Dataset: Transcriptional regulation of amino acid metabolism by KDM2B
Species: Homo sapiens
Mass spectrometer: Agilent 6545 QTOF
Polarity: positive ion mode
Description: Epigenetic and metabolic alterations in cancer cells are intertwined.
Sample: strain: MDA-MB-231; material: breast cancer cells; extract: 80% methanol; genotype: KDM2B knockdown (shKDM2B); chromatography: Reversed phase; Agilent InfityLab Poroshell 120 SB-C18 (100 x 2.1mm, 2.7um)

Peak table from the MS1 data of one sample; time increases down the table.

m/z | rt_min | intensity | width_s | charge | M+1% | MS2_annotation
408.9190 | 1.07 | 5.9e6 | 3 | 1 | 18 |
476.9060 | 1.07 | 4.6e6 | 3 | 1 | 20 |
906.8242 | 1.07 | 3.6e6 | 3 | - | - |
612.8816 | 1.07 | 3.5e6 | 3 | 1 | 24 |
532.8941 | 1.07 | 3.0e6 | 3 | - | - |
680.8684 | 1.07 | 2.7e6 | 3 | - | - |
424.8959 | 1.07 | 2.0e6 | 3 | - | - |
816.8423 | 1.07 | 1.9e6 | 2 | - | - |
718.8350 | 1.07 | 1.8e6 | 3 | - | - |
560.8695 | 1.07 | 1.5e6 | 3 | - | - |
226.9513 | 1.08 | 1.5e8 | 3 | 1 | 3 |
90.9772 | 1.08 | 7.2e7 | 4 | 1 | 1 |
158.9640 | 1.08 | 5.3e7 | 4 | 1 | 2 |
362.9262 | 1.08 | 4.4e7 | 3 | 1 | 5 |
294.9386 | 1.08 | 4.1e7 | 3 | 1 | 4 |
430.9130 | 1.08 | 3.9e7 | 3 | 1 | 7 |
498.9008 | 1.08 | 2.7e7 | 3 | 1 | 8 |
566.8888 | 1.08 | 2.6e7 | 3 | 1 | 9 |
634.8739 | 1.08 | 2.0e7 | 3 | 1 | 11 |
702.8627 | 1.08 | 1.8e7 | 2 | 1 | 11 |
242.9249 | 1.08 | 1.4e7 | 3 | - | - |
770.8518 | 1.08 | 1.1e7 | 3 | 1 | 11 |
838.8360 | 1.08 | 8.3e6 | 2 | 1 | 10 |
600.8832 | 1.08 | 6.0e6 | 3 | - | - |
668.8690 | 1.08 | 5.4e6 | 2 | - | - |
378.8993 | 1.08 | 4.9e6 | 3 | - | - |
310.9121 | 1.08 | 4.8e6 | 3 | - | - |
446.8864 | 1.08 | 3.9e6 | 3 | - | - |
514.8746 | 1.08 | 3.1e6 | 3 | - | - |
582.8620 | 1.08 | 2.6e6 | 2 | - | - |
642.8630 | 1.08 | 2.2e6 | 2 | - | - |
174.9375 | 1.08 | 2.1e6 | 4 | - | - |
676.8563 | 1.08 | 2.1e6 | 2 | - | - |
106.9508 | 1.08 | 2.0e6 | 3 | - | - |
650.8497 | 1.08 | 1.9e6 | 2 | - | - |
146.1649 | 1.10 | 2.3e8 | 8 | 1 | 8 | C7H20N3+
300.9042 | 1.10 | 2.5e7 | 2 | - | - |
129.1385 | 1.10 | 2.0e7 | 9 | 1 | 8 | C7H17N2+
308.2169 | 1.10 | 1.7e7 | 3 | 1 | 13 | C13H30N3O5+
112.1123 | 1.10 | 6.0e6 | 11 | 1 | 9 | C7H14N+
